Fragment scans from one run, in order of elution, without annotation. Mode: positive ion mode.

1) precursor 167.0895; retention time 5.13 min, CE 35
strong (>30%): 121.0841 84.9596
medium (5-30%): 104.0575 102.9702 56.9647
weak (<5%): 125.9862 107.0854 94.0732 79.0541

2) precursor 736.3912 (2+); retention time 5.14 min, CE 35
strong (>30%): 1199.6475 1198.6447 879.5064 736.3927 661.3696 660.8687 600.3277 599.8260 256.1292
medium (5-30%): 620.3392

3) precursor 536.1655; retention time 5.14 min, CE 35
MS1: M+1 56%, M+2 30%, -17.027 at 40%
strong (>30%): 299.0622 281.0515
medium (5-30%): 519.1393 503.1087 415.0375 344.9770 167.0554 149.0450 91.0573 73.0466

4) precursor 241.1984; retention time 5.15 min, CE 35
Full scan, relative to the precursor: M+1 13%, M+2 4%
strong (>30%): 241.1987 93.0365 75.0260
medium (5-30%): 213.1673 115.0573

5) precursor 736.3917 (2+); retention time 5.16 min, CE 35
strong (>30%): 1200.6464 1199.6459 661.3694 600.8293 600.3275 599.8263 256.1294
medium (5-30%): 1038.6138 880.5090 611.8354

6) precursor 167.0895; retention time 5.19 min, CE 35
strong (>30%): 121.0842 84.9596
medium (5-30%): 104.0576 102.9703 56.9647
weak (<5%): 125.9863 120.9810 94.0732 79.0542

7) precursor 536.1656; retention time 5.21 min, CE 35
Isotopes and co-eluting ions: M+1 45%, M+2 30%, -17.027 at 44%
strong (>30%): 299.0620 281.0513
medium (5-30%): 519.1411 503.1080 415.0370 359.0288 344.9766 167.0551 149.0448 73.0467

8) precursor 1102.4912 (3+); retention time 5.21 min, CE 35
strong (>30%): 1102.4950
medium (5-30%): 1514.6836 1513.6758 1097.1559 1096.8213 896.9093 896.4039 326.1719 213.0874 178.2835

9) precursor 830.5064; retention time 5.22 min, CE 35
strong (>30%): 830.5111
medium (5-30%): 828.9247 178.2849
weak (<5%): 827.8472 824.5980 824.4227 819.8405 819.7545 818.2571 240.0982

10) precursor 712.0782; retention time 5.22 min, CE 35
strong (>30%): 712.0825
medium (5-30%): 708.9383 706.7220 703.0088 702.9368 701.5076

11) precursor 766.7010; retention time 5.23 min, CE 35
strong (>30%): 766.7025
medium (5-30%): 765.1630 756.8547 756.6995
weak (<5%): 762.0894 756.9290 756.7776 755.6239 755.3903

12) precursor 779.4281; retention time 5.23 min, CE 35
strong (>30%): 779.4358
medium (5-30%): 777.8875 726.8431 726.7323 726.6206 726.5093 725.9311 260.1068
weak (<5%): 777.7987 775.5195

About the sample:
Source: Homo sapiens
Instrument: Thermo Orbitrap Fusion Lumos Tribrid
Sample: method: reversed-phase positive mode; clinical group: leukemia; material: pre-infusion CD19 CAR-T cells; outcome: Short term responders; sample source: CAR-T cells
Project: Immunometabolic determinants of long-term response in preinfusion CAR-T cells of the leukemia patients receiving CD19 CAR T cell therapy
